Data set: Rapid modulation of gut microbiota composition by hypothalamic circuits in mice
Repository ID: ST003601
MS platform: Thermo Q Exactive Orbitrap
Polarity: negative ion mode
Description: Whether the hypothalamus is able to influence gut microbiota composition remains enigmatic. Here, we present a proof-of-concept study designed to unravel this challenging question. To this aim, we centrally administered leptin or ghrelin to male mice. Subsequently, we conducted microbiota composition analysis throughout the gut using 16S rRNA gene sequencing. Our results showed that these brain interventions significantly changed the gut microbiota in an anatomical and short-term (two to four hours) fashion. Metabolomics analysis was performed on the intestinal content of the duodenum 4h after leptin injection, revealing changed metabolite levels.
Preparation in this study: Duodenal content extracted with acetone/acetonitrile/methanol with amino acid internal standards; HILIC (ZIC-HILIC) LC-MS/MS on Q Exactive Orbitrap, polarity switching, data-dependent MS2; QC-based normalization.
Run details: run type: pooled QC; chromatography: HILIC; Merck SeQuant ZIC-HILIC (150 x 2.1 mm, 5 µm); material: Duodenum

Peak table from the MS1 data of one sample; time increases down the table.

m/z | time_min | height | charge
166.0553 | 0.62 | 2.6e4 | -
98.9077 | 0.62 | 2.5e4 | -
182.8977 | 0.62 | 2.4e4 | -
137.9064 | 0.62 | 1.7e4 | -
93.0102 | 0.67 | 9.9e4 | -
112.9828 | 0.67 | 6.7e4 | -
115.0162 | 0.67 | 4.4e4 | -
81.9786 | 0.67 | 2.0e4 | -
82.9465 | 0.73 | 5.2e4 | -
127.9407 | 0.73 | 2.8e4 | -
405.1955 | 0.78 | 1.8e5 | -
216.8768 | 0.78 | 4.3e4 | -
309.1739 | 0.83 | 6.0e5 | -
353.2004 | 0.83 | 2.4e5 | -
389.2005 | 0.89 | 5.5e5 | -
347.1870 | 0.89 | 2.8e5 | -
423.2063 | 0.89 | 1.8e5 | -
333.1712 | 0.89 | 1.6e5 | -
209.0669 | 0.89 | 6.0e4 | -
82.9724 | 0.95 | 5.8e5 | -
375.1850 | 0.95 | 4.4e5 | -
391.1789 | 0.95 | 3.8e5 | -
377.1982 | 0.95 | 3.7e5 | -
375.2756 | 0.95 | 3.6e5 | -
393.1927 | 0.95 | 3.5e5 | -
363.1818 | 0.95 | 2.2e5 | -
407.2113 | 0.95 | 1.8e5 | -
365.2468 | 0.95 | 1.1e5 | -
365.1980 | 0.95 | 1.0e5 | -
255.2330 | 0.95 | 8.0e4 | -
301.2386 | 0.95 | 6.0e4 | -
349.2413 | 1.00 | 4.5e5 | -
159.0674 | 1.00 | 1.5e5 | -
395.2078 | 1.00 | 1.4e5 | -
79.9565 | 1.00 | 9.1e4 | -
79.9550 | 1.00 | 5.6e4 | -
145.0168 | 1.00 | 3.4e4 | -
289.0678 | 1.00 | 3.1e4 | -
96.0100 | 1.06 | 3.4e5 | -
510.2528 | 1.06 | 3.4e5 | -
166.0156 | 1.06 | 2.2e5 | -
130.9454 | 1.06 | 1.7e5 | -
278.1070 | 1.06 | 1.3e5 | -
323.1285 | 1.06 | 1.1e5 | -
115.0050 | 1.06 | 9.9e4 | -
331.1222 | 1.12 | 4.7e5 | -
144.9930 | 1.12 | 4.6e5 | -
313.0995 | 1.12 | 4.0e5 | -
376.2345 | 1.12 | 2.1e5 | -
315.0964 | 1.12 | 1.4e5 | -
82.9466 | 1.12 | 6.7e4 | -
84.9437 | 1.12 | 5.7e4 | -
138.0209 | 1.17 | 3.9e5 | -
121.0057 | 1.17 | 3.7e5 | -
185.0827 | 1.17 | 2.3e5 | -
137.0005 | 1.17 | 1.2e5 | -
92.9756 | 1.17 | 1.2e5 | -
132.0501 | 1.17 | 1.0e5 | -
136.0528 | 1.17 | 7.9e4 | -
153.0316 | 1.17 | 7.7e4 | -
69.0094 | 1.17 | 6.2e4 | -
470.2763 | 1.17 | 4.9e4 | -
416.2648 | 1.17 | 4.9e4 | -
94.9726 | 1.17 | 4.8e4 | -
281.0989 | 1.23 | 3.6e5 | -
441.2414 | 1.23 | 3.2e5 | -
140.9874 | 1.23 | 2.9e5 | -
148.0450 | 1.23 | 2.8e5 | -
381.3373 | 1.23 | 2.0e5 | -
171.0674 | 1.23 | 1.7e5 | -
267.1599 | 1.23 | 1.5e5 | -
109.0420 | 1.23 | 1.4e5 | -
118.0172 | 1.23 | 1.4e5 | -
254.0801 | 1.23 | 8.8e4 | -
129.0319 | 1.23 | 7.6e4 | -
140.0114 | 1.23 | 7.0e4 | -
133.9930 | 1.23 | 3.0e4 | -
391.2855 | 1.28 | 5.6e5 | -
218.9657 | 1.28 | 4.4e5 | -
271.2276 | 1.28 | 3.2e5 | -
227.1293 | 1.28 | 2.3e5 | -
383.3532 | 1.28 | 2.2e5 | -
126.9304 | 1.28 | 1.8e5 | -
79.9569 | 1.28 | 1.3e5 | -
355.3221 | 1.28 | 1.3e5 | -
327.2904 | 1.28 | 1.3e5 | -
225.0360 | 1.28 | 4.5e4 | -
373.2597 | 1.34 | 6.4e5 | -
285.1705 | 1.34 | 5.2e5 | -
137.0256 | 1.34 | 4.4e5 | -
377.1581 | 1.34 | 3.9e5 | -
134.0009 | 1.34 | 3.8e5 | -
159.0674 | 1.34 | 2.6e5 | -
348.1666 | 1.34 | 2.1e5 | -
387.2391 | 1.34 | 2.0e5 | -
71.0138 | 1.34 | 1.8e5 | -
495.3328 | 1.34 | 1.4e5 | -
346.1513 | 1.34 | 7.8e4 | -
471.3118 | 1.34 | 4.2e4 | -
287.0357 | 1.39 | 6.5e5 | -
